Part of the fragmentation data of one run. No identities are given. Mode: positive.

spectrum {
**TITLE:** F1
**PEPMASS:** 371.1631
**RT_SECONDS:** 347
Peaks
371.165 (1000)
105.072 (83)
139.083 (79)
187.150 (61)
328.205 (59)
353.190 (57)
107.086 (55)
369.343 (53)
93.068 (51)
92.057 (49)
224.916 (49)
253.105 (49)
199.113 (47)
199.145 (45)
353.167 (45)
317.179 (41)
346.216 (41)
147.116 (39)
149.094 (39)
324.291 (39)
178.172 (37)
369.116 (37)
151.146 (33)
235.168 (33)
}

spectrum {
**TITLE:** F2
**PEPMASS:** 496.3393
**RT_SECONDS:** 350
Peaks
496.343 (1000)
184.075 (418)
104.108 (372)
125.000 (157)
478.331 (150)
232.134 (126)
155.017 (119)
185.076 (115)
373.179 (110)
419.180 (107)
229.048 (103)
209.086 (98)
481.405 (98)
393.236 (88)
120.092 (81)
382.200 (81)
459.293 (79)
89.062 (76)
401.178 (74)
223.062 (72)
321.676 (72)
406.744 (72)
417.745 (69)
86.096 (67)
259.110 (67)
327.297 (64)
391.149 (62)
434.531 (62)
397.116 (60)
213.183 (57)
366.095 (55)
410.108 (55)
173.019 (50)
317.215 (50)
494.052 (50)
177.166 (48)
}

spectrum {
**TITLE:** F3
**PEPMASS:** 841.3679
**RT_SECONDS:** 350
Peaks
841.379 (1000)
839.389 (591)
837.603 (169)
717.913 (159)
659.340 (153)
266.166 (143)
781.366 (143)
177.018 (140)
735.908 (127)
217.174 (120)
209.130 (114)
382.242 (110)
481.249 (110)
166.090 (107)
797.299 (104)
128.058 (101)
172.120 (101)
237.168 (101)
339.230 (97)
664.305 (91)
99.006 (88)
558.395 (88)
686.358 (88)
159.115 (84)
519.329 (84)
783.363 (84)
109.098 (81)
315.195 (81)
459.251 (81)
499.261 (81)
782.374 (81)
820.556 (81)
828.149 (81)
518.324 (78)
719.357 (78)
739.339 (78)
}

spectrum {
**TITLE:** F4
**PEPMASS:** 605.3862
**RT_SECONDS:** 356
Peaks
605.393 (1000)
603.405 (643)
529.302 (375)
229.194 (351)
349.233 (311)
602.401 (244)
469.279 (210)
409.260 (204)
173.130 (183)
93.069 (165)
527.324 (134)
159.119 (131)
287.235 (131)
528.323 (128)
117.090 (125)
440.252 (125)
579.032 (122)
470.289 (116)
194.793 (113)
125.092 (107)
576.211 (107)
190.112 (104)
499.260 (104)
189.122 (101)
283.178 (101)
490.305 (101)
118.089 (98)
131.095 (98)
526.627 (98)
530.298 (98)
177.106 (94)
200.154 (94)
392.256 (94)
545.876 (94)
603.692 (94)
145.140 (88)
}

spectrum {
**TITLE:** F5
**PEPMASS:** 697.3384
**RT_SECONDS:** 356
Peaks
697.345 (1000)
695.359 (519)
577.300 (131)
576.319 (94)
575.320 (90)
515.295 (84)
636.331 (84)
301.885 (79)
635.328 (79)
271.225 (71)
437.287 (71)
687.458 (71)
694.346 (69)
371.173 (66)
680.292 (66)
173.129 (64)
187.111 (64)
307.092 (64)
695.292 (64)
517.268 (62)
105.057 (60)
671.704 (60)
117.073 (58)
455.278 (58)
647.409 (58)
694.435 (54)
144.075 (52)
385.196 (52)
405.289 (52)
478.300 (52)
517.321 (52)
401.275 (51)
674.534 (51)
187.146 (49)
285.177 (49)
457.252 (49)
}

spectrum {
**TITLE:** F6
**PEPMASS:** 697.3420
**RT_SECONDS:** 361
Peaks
697.345 (1000)
695.366 (379)
637.311 (130)
133.084 (67)
457.251 (61)
517.288 (59)
635.349 (56)
146.094 (55)
577.287 (48)
101.061 (45)
575.319 (37)
636.335 (36)
639.340 (35)
576.332 (33)
397.233 (33)
694.460 (33)
143.080 (30)
577.321 (30)
122.103 (29)
281.236 (29)
636.821 (29)
417.279 (28)
270.213 (27)
559.327 (27)
81.066 (26)
173.124 (26)
278.971 (26)
507.313 (26)
562.618 (26)
335.149 (24)
158.153 (23)
638.331 (23)
149.135 (23)
199.151 (23)
219.133 (23)
693.789 (23)
}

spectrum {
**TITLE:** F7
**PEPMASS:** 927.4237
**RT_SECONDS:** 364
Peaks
927.421 (1000)
925.435 (671)
867.400 (193)
505.278 (166)
868.405 (120)
507.268 (118)
177.111 (100)
195.118 (100)
688.333 (100)
865.442 (100)
925.380 (100)
305.222 (98)
924.086 (93)
448.258 (91)
745.375 (91)
365.258 (88)
685.354 (88)
807.400 (88)
866.109 (88)
568.293 (86)
525.258 (84)
187.145 (82)
563.343 (79)
135.119 (77)
165.125 (73)
211.171 (73)
415.247 (73)
363.274 (70)
923.472 (70)
254.166 (68)
345.206 (68)
711.425 (68)
761.543 (68)
923.416 (68)
216.153 (66)
534.237 (63)
}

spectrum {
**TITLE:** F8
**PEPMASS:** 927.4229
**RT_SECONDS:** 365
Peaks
927.431 (1000)
925.429 (289)
867.392 (223)
183.119 (197)
685.359 (137)
365.256 (132)
868.401 (124)
747.365 (121)
447.246 (106)
571.014 (89)
508.266 (85)
925.339 (85)
925.492 (85)
311.347 (82)
924.176 (80)
331.999 (78)
565.303 (74)
335.190 (69)
423.289 (69)
668.730 (69)
844.819 (69)
145.098 (67)
206.110 (67)
664.141 (67)
885.454 (67)
913.086 (67)
495.333 (65)
868.505 (63)
264.199 (61)
343.173 (61)
493.321 (61)
575.180 (61)
627.313 (61)
656.387 (61)
694.716 (61)
243.014 (59)
}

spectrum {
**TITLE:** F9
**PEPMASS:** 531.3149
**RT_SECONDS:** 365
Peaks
531.315 (1000)
89.060 (284)
529.316 (270)
247.211 (238)
233.185 (179)
495.268 (161)
133.087 (150)
147.083 (132)
197.176 (126)
468.312 (111)
146.098 (100)
528.065 (100)
176.102 (97)
334.724 (97)
177.113 (94)
203.096 (94)
311.205 (94)
438.257 (94)
528.349 (94)
85.059 (91)
210.119 (88)
107.069 (82)
202.102 (82)
305.140 (82)
149.136 (79)
209.101 (79)
529.145 (79)
87.046 (76)
178.117 (76)
231.203 (76)
232.130 (76)
321.254 (76)
123.115 (73)
145.048 (73)
175.154 (73)
298.172 (73)
}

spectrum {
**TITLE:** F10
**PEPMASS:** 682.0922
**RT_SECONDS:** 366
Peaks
682.093 (1000)
177.115 (486)
680.433 (481)
680.100 (479)
679.423 (347)
133.086 (316)
199.126 (294)
221.143 (273)
674.429 (268)
89.059 (239)
155.098 (194)
451.231 (194)
247.207 (184)
146.095 (177)
310.196 (156)
495.261 (151)
385.179 (136)
308.722 (129)
311.721 (122)
427.081 (120)
386.188 (115)
308.193 (112)
670.471 (112)
188.105 (108)
211.152 (108)
405.909 (108)
675.104 (108)
209.122 (105)
399.262 (105)
397.198 (98)
127.152 (96)
175.097 (96)
210.126 (96)
}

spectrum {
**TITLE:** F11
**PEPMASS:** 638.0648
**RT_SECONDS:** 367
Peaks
133.088 (1000)
89.060 (704)
638.057 (556)
177.113 (465)
221.137 (404)
287.175 (340)
243.153 (329)
311.199 (293)
636.392 (282)
265.167 (270)
210.118 (265)
166.091 (251)
232.131 (244)
495.250 (239)
451.235 (225)
635.405 (225)
630.391 (218)
149.094 (202)
199.119 (197)
175.095 (188)
291.230 (188)
303.184 (174)
247.206 (171)
121.065 (167)
199.044 (162)
335.256 (157)
632.041 (155)
146.092 (153)
188.101 (150)
87.041 (148)
605.370 (148)
124.081 (143)
632.399 (141)
333.723 (134)
190.109 (127)
}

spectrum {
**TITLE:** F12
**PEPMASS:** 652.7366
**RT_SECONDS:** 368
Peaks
652.734 (1000)
133.085 (861)
177.112 (664)
650.758 (661)
89.061 (562)
166.091 (428)
247.209 (294)
651.084 (283)
124.082 (260)
144.077 (236)
188.105 (236)
121.063 (233)
333.211 (218)
291.234 (181)
155.100 (166)
451.224 (166)
495.264 (161)
646.724 (144)
331.172 (137)
232.129 (135)
210.116 (134)
280.155 (132)
645.760 (126)
85.101 (121)
254.142 (117)
452.238 (116)
102.066 (114)
610.019 (114)
647.061 (108)
617.716 (107)
627.344 (107)
276.152 (105)
645.412 (105)
295.682 (103)
644.088 (103)
647.721 (103)
}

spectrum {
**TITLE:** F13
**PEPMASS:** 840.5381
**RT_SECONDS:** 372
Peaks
840.538 (1000)
837.504 (40)
227.201 (39)
836.581 (33)
228.206 (28)
639.358 (26)
838.003 (25)
838.508 (21)
89.059 (16)
}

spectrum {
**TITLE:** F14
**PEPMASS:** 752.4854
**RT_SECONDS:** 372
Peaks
752.486 (1000)
749.952 (45)
749.452 (43)
551.302 (30)
750.453 (21)
227.201 (20)
}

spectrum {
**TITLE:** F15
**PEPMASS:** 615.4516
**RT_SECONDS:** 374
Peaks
227.201 (1000)
615.451 (219)
597.422 (179)
228.204 (142)
598.425 (62)
89.060 (53)
133.086 (53)
}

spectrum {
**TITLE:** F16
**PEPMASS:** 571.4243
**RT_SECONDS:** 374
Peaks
227.201 (1000)
553.395 (162)
228.205 (147)
571.424 (101)
554.399 (45)
133.086 (40)
89.060 (37)
}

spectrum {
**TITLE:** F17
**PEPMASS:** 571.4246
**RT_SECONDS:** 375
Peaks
227.201 (1000)
553.395 (222)
571.426 (150)
228.204 (144)
554.399 (73)
133.086 (45)
89.060 (44)
177.112 (31)
}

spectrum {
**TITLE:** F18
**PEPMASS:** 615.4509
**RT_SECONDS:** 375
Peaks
227.201 (1000)
228.204 (166)
615.451 (160)
597.421 (142)
133.086 (50)
598.423 (46)
89.060 (43)
}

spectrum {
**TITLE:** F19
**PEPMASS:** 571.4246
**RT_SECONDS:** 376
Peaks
227.201 (1000)
553.394 (176)
228.205 (141)
571.425 (104)
554.398 (58)
133.086 (41)
89.060 (32)
}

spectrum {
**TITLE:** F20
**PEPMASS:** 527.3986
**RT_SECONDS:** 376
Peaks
227.201 (1000)
509.369 (157)
228.205 (151)
527.397 (49)
510.374 (46)
133.086 (35)
89.060 (30)
}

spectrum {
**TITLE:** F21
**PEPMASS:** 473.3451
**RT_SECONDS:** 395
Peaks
473.349 (1000)
471.347 (732)
235.171 (147)
177.162 (117)
175.147 (76)
471.296 (75)
189.164 (74)
245.152 (64)
217.160 (52)
199.145 (43)
453.334 (43)
374.265 (41)
326.276 (38)
303.239 (37)
177.106 (35)
117.082 (34)
161.095 (33)
263.159 (32)
325.272 (32)
121.102 (31)
161.130 (31)
215.140 (31)
221.155 (31)
233.171 (31)
204.103 (29)
376.370 (29)
107.086 (28)
320.235 (28)
407.315 (28)
119.087 (27)
292.171 (27)
337.262 (27)
110.105 (26)
135.117 (26)
231.213 (26)
322.970 (26)
}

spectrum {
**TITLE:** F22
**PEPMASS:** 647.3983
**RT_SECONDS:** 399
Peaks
647.396 (1000)
177.111 (34)
345.287 (34)
645.410 (33)
644.394 (33)
591.315 (28)
643.430 (28)
286.238 (28)
245.193 (25)
569.360 (25)
299.184 (23)
291.236 (22)
525.344 (22)
335.176 (19)
349.273 (19)
228.204 (18)
585.362 (18)
89.062 (18)
325.281 (17)
465.332 (17)
254.141 (16)
125.035 (16)
511.385 (16)
116.051 (16)
309.209 (16)
542.349 (16)
645.341 (16)
280.203 (15)
285.261 (15)
466.812 (15)
505.840 (15)
163.151 (14)
312.138 (14)
545.345 (14)
122.068 (14)
384.234 (14)
}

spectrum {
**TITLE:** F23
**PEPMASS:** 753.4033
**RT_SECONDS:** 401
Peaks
753.402 (1000)
749.466 (455)
751.486 (375)
751.429 (370)
750.474 (332)
693.385 (201)
631.380 (139)
694.393 (134)
633.366 (128)
691.389 (120)
453.295 (118)
188.105 (97)
573.353 (88)
574.346 (84)
89.056 (80)
513.315 (73)
514.320 (67)
511.344 (57)
571.351 (51)
227.164 (50)
193.070 (47)
335.291 (47)
696.431 (47)
704.389 (47)
751.105 (47)
147.126 (46)
210.123 (46)
339.194 (46)
369.165 (46)
431.317 (46)
634.376 (46)
201.108 (44)
243.209 (44)
368.145 (44)
101.052 (43)
155.082 (43)
}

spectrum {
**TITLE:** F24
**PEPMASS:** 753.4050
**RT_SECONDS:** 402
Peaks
753.405 (1000)
751.428 (366)
751.490 (249)
693.384 (208)
694.387 (170)
750.470 (144)
573.336 (119)
634.354 (107)
749.447 (88)
189.163 (78)
513.320 (75)
633.358 (67)
175.099 (49)
631.377 (49)
479.234 (43)
90.065 (42)
511.336 (42)
273.231 (41)
289.161 (41)
451.313 (41)
133.088 (40)
136.074 (40)
151.101 (40)
325.262 (40)
119.087 (39)
166.092 (39)
241.108 (39)
402.922 (39)
696.378 (39)
99.082 (37)
729.404 (37)
173.133 (36)
241.182 (36)
572.326 (36)
750.410 (36)
751.805 (36)
}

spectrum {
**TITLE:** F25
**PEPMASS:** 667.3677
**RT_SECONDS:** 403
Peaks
667.366 (1000)
665.391 (381)
607.349 (273)
547.319 (136)
608.356 (93)
307.264 (61)
325.271 (53)
437.229 (45)
664.458 (44)
177.164 (41)
398.890 (41)
367.265 (39)
548.333 (39)
427.276 (38)
133.082 (34)
239.155 (33)
556.869 (31)
550.751 (31)
664.926 (31)
431.351 (30)
605.359 (30)
509.758 (29)
663.468 (29)
107.085 (28)
203.188 (28)
380.325 (28)
545.346 (28)
656.905 (27)
95.087 (27)
487.291 (27)
646.380 (27)
149.135 (26)
177.109 (26)
488.313 (26)
131.087 (25)
227.201 (25)
}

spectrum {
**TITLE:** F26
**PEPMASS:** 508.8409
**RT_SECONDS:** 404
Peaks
255.231 (1000)
227.202 (603)
256.237 (311)
507.288 (233)
89.058 (227)
133.087 (142)
177.116 (135)
506.325 (113)
500.330 (89)
508.838 (87)
210.120 (80)
144.079 (76)
507.340 (76)
276.156 (75)
117.095 (71)
359.240 (69)
142.027 (64)
254.899 (50)
149.134 (45)
228.203 (45)
447.281 (45)
465.338 (45)
181.103 (43)
128.153 (42)
453.323 (42)
326.191 (40)
297.158 (39)
428.298 (39)
80.055 (38)
227.768 (38)
498.320 (38)
421.256 (37)
438.095 (37)
}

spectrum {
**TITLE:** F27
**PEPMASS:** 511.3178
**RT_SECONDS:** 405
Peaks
511.318 (1000)
227.202 (965)
255.233 (617)
228.205 (177)
89.061 (113)
256.239 (92)
509.350 (65)
133.086 (54)
117.090 (51)
395.218 (50)
188.104 (45)
291.211 (43)
113.061 (42)
233.175 (38)
465.345 (38)
133.057 (35)
205.115 (35)
500.824 (35)
508.849 (34)
166.098 (32)
449.278 (32)
224.177 (29)
}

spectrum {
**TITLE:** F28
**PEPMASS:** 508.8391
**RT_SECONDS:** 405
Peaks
255.234 (1000)
227.202 (918)
256.234 (210)
507.295 (200)
133.086 (89)
211.204 (77)
228.203 (76)
89.061 (54)
500.335 (50)
283.179 (49)
465.347 (46)
378.225 (45)
355.328 (43)
285.089 (41)
83.086 (40)
140.070 (40)
388.248 (40)
232.134 (38)
322.203 (36)
107.070 (34)
229.206 (33)
320.183 (33)
359.286 (33)
414.266 (33)
447.463 (33)
166.987 (32)
506.849 (32)
163.152 (31)
500.822 (31)
}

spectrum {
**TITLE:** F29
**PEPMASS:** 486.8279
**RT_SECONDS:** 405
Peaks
255.232 (1000)
485.272 (270)
133.086 (176)
256.235 (173)
89.059 (86)
211.204 (71)
81.066 (55)
293.242 (51)
373.225 (50)
257.238 (46)
166.092 (43)
478.321 (33)
452.396 (31)
188.064 (30)
315.201 (30)
}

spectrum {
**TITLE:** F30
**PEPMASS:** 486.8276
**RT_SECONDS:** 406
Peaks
255.233 (1000)
485.269 (246)
256.233 (185)
211.204 (114)
478.317 (79)
255.191 (68)
254.144 (64)
434.788 (59)
83.085 (57)
484.540 (57)
133.083 (52)
422.258 (49)
465.288 (49)
144.069 (47)
102.067 (46)
411.321 (46)
374.191 (44)
467.187 (44)
486.831 (44)
185.120 (43)
141.167 (42)
413.287 (42)
89.061 (41)
358.811 (41)
220.214 (40)
163.152 (38)
210.120 (38)
413.233 (37)
109.100 (35)
117.094 (35)
293.700 (35)
484.849 (35)
}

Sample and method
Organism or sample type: Homo sapiens
Instrument: maXis
Study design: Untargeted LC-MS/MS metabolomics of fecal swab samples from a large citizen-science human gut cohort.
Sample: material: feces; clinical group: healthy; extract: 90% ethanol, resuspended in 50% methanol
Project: AmericanGut3K dataset
